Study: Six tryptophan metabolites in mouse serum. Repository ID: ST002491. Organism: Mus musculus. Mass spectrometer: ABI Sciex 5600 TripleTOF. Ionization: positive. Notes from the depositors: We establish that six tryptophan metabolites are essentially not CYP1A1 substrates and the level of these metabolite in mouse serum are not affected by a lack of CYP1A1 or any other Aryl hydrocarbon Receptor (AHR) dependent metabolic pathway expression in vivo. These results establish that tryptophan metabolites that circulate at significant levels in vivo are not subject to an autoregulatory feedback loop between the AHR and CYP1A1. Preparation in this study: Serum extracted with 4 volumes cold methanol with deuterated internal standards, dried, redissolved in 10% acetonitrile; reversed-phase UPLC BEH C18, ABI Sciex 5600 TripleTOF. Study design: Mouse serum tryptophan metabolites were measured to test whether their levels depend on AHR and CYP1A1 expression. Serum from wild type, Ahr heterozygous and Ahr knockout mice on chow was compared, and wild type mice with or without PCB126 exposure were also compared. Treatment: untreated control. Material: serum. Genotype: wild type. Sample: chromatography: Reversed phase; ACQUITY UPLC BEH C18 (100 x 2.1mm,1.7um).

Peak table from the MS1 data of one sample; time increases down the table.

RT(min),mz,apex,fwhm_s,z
15.52,542.324,1.4e3,26,-
15.52,446.371,1.4e3,52,-
15.52,720.491,1.4e3,21,-
15.52,840.577,1.3e3,29,-
15.52,705.449,1.3e3,17,-
15.52,199.170,1.2e3,14,-
15.52,331.209,1.1e3,31,-
15.52,271.152,8.4e2,74,-
15.52,624.445,8.1e2,17,-
15.52,329.771,7.7e2,26,-
15.52,241.217,7.6e2,17,-
15.52,784.609,6.8e2,21,-
15.56,677.553,1.7e3,26,-
15.56,213.110,1.7e3,43,-
15.56,818.591,1.7e3,17,-
15.56,892.531,1.6e3,38,-
15.56,124.964,1.6e3,86,-
15.56,880.564,1.5e3,31,-
15.56,850.582,1.5e3,17,-
15.56,674.282,1.1e3,10,-
15.56,701.556,8.8e2,19,-
15.56,84.994,8.1e2,29,-
15.56,777.530,6.1e2,17,-
15.60,699.439,2.2e3,7,-
15.60,315.178,1.8e3,10,-
15.60,908.530,1.6e3,24,-
15.60,367.269,1.6e3,19,-
15.60,630.373,1.4e3,24,-
15.60,273.166,1.2e3,31,-
15.60,755.541,1.1e3,29,-
15.60,836.544,8.6e2,29,-
15.68,890.520,1.7e3,19,-
15.68,867.581,5.3e2,12,-
15.68,285.132,4.9e2,14,-
15.72,706.584,2.2e3,33,-
15.72,381.250,1.1e3,12,-
15.72,904.553,1.1e3,14,-
15.72,903.540,1.0e3,36,-
15.72,810.529,9.2e2,12,-
15.72,341.267,9.2e2,10,-
